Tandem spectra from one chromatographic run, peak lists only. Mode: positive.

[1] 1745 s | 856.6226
820.306:1 820.557:1 820.806:1 821.056:1 823.813:1 824.056:1 824.311:1 824.558:1 836.917:3 837.252:3 837.585:2 838.070:1 838.318:3 838.570:4 838.818:3 839.067:2 839.318:1 842.070:2 842.325:2 842.567:2 842.758:1 856.627:100

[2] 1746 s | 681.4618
133.088:3 177.115:2 652.237:2 654.835:3 655.037:2 661.468:4 661.804:3 666.248:3 666.449:6 666.649:7 666.848:5 667.048:4 667.246:3 669.273:2 669.446:6 669.648:10 669.848:9 670.047:7 670.248:2 679.264:2 679.462:3 681.468:100

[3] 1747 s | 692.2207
117.092:3 133.087:5 177.115:5 673.463:3 673.715:4 673.965:4 674.212:3 678.253:6 678.454:10 678.653:9 678.853:7 679.054:3 679.255:3 679.463:4 681.277:4 681.452:7 681.638:3 690.061:8 690.260:12 690.463:10 690.663:9 692.223:100

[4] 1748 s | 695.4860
117.092:2 133.087:4 177.114:4 621.428:3 680.964:6 681.055:3 681.217:7 681.463:9 681.657:3 683.784:2 683.855:3 684.058:6 684.258:4 684.457:3 693.063:3 693.264:6 693.466:8 693.663:5 693.786:2 693.867:3 693.953:3 695.491:100

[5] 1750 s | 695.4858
117.093:3 133.087:4 144.079:2 166.092:2 177.115:5 563.385:2 621.422:2 679.466:3 680.966:4 681.218:6 681.461:6 681.656:2 684.061:4 684.263:3 684.452:2 693.062:2 693.265:7 693.466:7 693.662:5 693.783:2 693.865:2 695.491:100

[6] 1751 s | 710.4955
117.093:3 133.088:5 166.092:2 177.114:5 679.465:3 691.971:7 692.224:9 692.475:8 692.725:6 692.978:3 695.473:3 695.723:3 695.974:3 696.065:4 696.258:4 696.468:3 698.463:3 698.866:3 699.064:3 708.271:2 708.471:4 710.499:100

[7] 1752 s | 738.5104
117.092:37 133.087:36 144.079:29 166.092:38 177.114:48 679.469:23 720.996:21 721.245:34 721.493:32 721.743:27 721.992:24 725.079:32 725.281:40 725.482:56 725.680:43 736.249:36 736.499:100 736.696:43 736.750:88 736.890:81 736.997:56 738.508:23

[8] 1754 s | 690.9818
97.102:35 117.092:77 133.088:100 144.079:69 166.092:56 177.114:96 188.105:47 210.119:37 232.132:32 563.377:32 621.423:36 675.449:40 675.655:48 678.253:38 678.451:72 678.654:48 678.849:37 679.466:66 688.717:47 688.960:68 689.220:42 689.466:70

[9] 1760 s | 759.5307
117.092:11 133.087:16 144.079:7 166.093:11 175.136:5 177.114:13 188.105:8 210.118:6 232.132:4 233.178:4 679.467:5 737.507:7 743.256:5 743.509:7 743.757:7 757.306:8 757.506:14 757.702:16 757.766:10 757.902:14 758.013:22 759.536:100

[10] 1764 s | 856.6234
111.118:1 117.092:3 133.087:2 144.077:1 166.091:1 175.135:1 177.115:2 188.105:1 210.119:1 221.144:1 233.180:1 621.429:1 679.470:1 837.256:1 838.575:1 838.819:1 839.069:1 842.313:1 842.564:1 854.576:1 854.975:1 856.624:100

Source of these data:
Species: Nostoc calcicola
MS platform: impact
Preparation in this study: Cyanobacterial extracts fractionated by activity-guided chromatography; bioactive fractions analysed by LC-HRMS/MS (Bruker impact QTOF) and GNPS dereplication.
Fraction: BB3
Dataset: Fractionation of strain 142 and 5
